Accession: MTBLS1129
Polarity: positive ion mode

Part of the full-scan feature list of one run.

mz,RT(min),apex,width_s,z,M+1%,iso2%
528.306,6.13,5.2e3,3,1,30,-
273.646,6.13,3.8e3,3,2,31,-
475.412,6.14,2.9e3,4,1,29,-
167.548,6.14,2.9e3,18,-,-,-
454.291,6.15,1.1e4,3,1,22,-
313.272,6.15,8.7e3,3,1,22,-
546.353,6.15,1.0e4,3,1,32,-
301.075,6.15,3.5e3,59,-,-,-
304.655,6.15,3.1e3,3,2,60,-
424.555,6.15,3.0e3,2,-,-,-
570.354,6.16,1.2e4,3,1,33,-
61.008,6.16,6.2e3,181,-,-,-
165.987,6.16,3.6e3,11,-,-,-
292.655,6.16,3.3e3,3,2,41,-
279.233,6.17,1.7e4,4,1,17,-
462.298,6.17,1.0e4,3,1,24,-
580.292,6.17,1.5e4,3,1,26,7
496.567,6.17,7.1e3,2,-,-,-
309.623,6.17,7.1e3,3,2,33,-
597.281,6.17,5.0e3,3,-,-,-
276.654,6.17,3.6e3,3,-,-,-
340.320,6.18,4.8e3,4,1,23,-
276.650,6.18,3.5e3,4,-,-,-
286.310,6.18,1.1e4,3,1,21,-
268.301,6.18,5.7e3,3,-,-,-
337.273,6.19,3.0e3,5,-,-,-
82.015,6.21,3.4e3,35,-,-,-
502.288,6.22,4.6e3,5,1,25,-
370.354,6.22,7.3e3,75,-,-,-
259.631,6.22,5.0e3,5,2,24,-
474.359,6.23,4.1e3,3,1,28,-
125.086,6.23,3.1e3,9,-,-,-
354.282,6.23,2.8e3,22,-,-,-
504.307,6.24,1.3e4,3,1,23,-
303.232,6.24,5.3e3,4,1,24,-
229.139,6.24,3.1e3,15,-,-,-
363.288,6.25,4.1e3,4,1,24,-
796.539,6.25,1.2e4,3,1,37,9
548.297,6.25,7.4e3,3,1,32,-
412.343,6.25,4.3e3,3,-,-,-
332.330,6.26,5.7e3,3,1,26,-
73.532,6.26,3.3e3,184,-,-,-
292.655,6.26,1.6e4,3,2,30,-
605.309,6.26,4.3e3,5,-,-,-
757.469,6.27,9.7e3,3,-,-,-
630.306,6.27,3.6e3,3,1,42,-
555.295,6.27,2.8e3,2,-,-,-
568.337,6.27,7.2e3,3,1,25,-
253.235,6.27,3.3e3,3,-,-,-
331.181,6.27,3.0e3,3,-,-,-
329.209,6.28,9.5e3,3,1,15,-
297.260,6.28,5.5e3,3,-,-,-
375.204,6.28,5.0e3,3,1,21,-
579.267,6.28,3.9e3,3,-,-,-
401.287,6.28,3.6e3,3,-,-,-
165.103,6.28,3.4e3,3,-,-,-
398.325,6.28,2.9e3,4,-,-,-
449.197,6.28,1.3e4,3,1,18,8
336.309,6.28,1.2e4,3,1,20,-
151.096,6.28,1.0e4,3,1,12,-
539.274,6.28,6.8e3,3,-,-,-
538.244,6.28,6.1e3,3,-,-,-
255.631,6.28,6.1e3,3,-,-,-
490.222,6.28,4.6e3,3,-,-,-
530.322,6.28,4.6e3,5,-,-,-
380.336,6.28,4.5e3,3,1,19,-
385.274,6.28,3.1e3,4,-,-,-
282.281,6.28,3.1e3,4,-,-,-
288.597,6.28,3.1e3,2,-,-,-
454.509,6.29,1.2e4,2,-,-,-
255.628,6.29,6.4e3,3,-,-,-
691.461,6.29,4.0e3,3,-,-,-
352.304,6.29,3.7e3,3,-,-,-
729.415,6.29,3.7e3,3,1,37,-
282.277,6.29,3.3e3,3,-,-,-
258.130,6.29,2.9e3,2,-,-,-
664.725,6.30,5.7e3,2,-,-,-
513.261,6.30,4.9e3,2,2,39,-
494.289,6.31,1.9e4,3,2,54,-
595.254,6.31,7.5e3,3,-,-,-
685.393,6.31,5.2e3,4,1,41,-
987.568,6.31,3.4e3,2,1,54,-
524.297,6.31,1.6e4,3,1,27,107
301.634,6.31,1.4e4,3,2,42,-
280.170,6.31,1.3e4,3,-,-,-
647.436,6.31,8.3e3,3,-,-,-
356.527,6.31,7.9e3,3,3,51,-
557.798,6.31,7.7e3,3,2,60,-
586.307,6.31,6.8e3,1,1,35,-
177.957,6.31,6.8e3,4,-,-,-
269.643,6.31,6.7e3,3,-,-,-
390.337,6.31,5.7e3,3,1,28,-
557.286,6.31,5.0e3,4,-,-,-
374.188,6.31,4.7e3,3,2,41,-
327.123,6.31,2.9e3,4,-,-,-
599.436,6.31,2.9e3,2,-,-,-
482.737,6.31,2.9e3,3,2,50,-
342.334,6.31,2.8e3,3,-,-,-
497.968,6.32,1.8e4,3,-,-,-
564.314,6.32,1.7e4,3,1,31,18
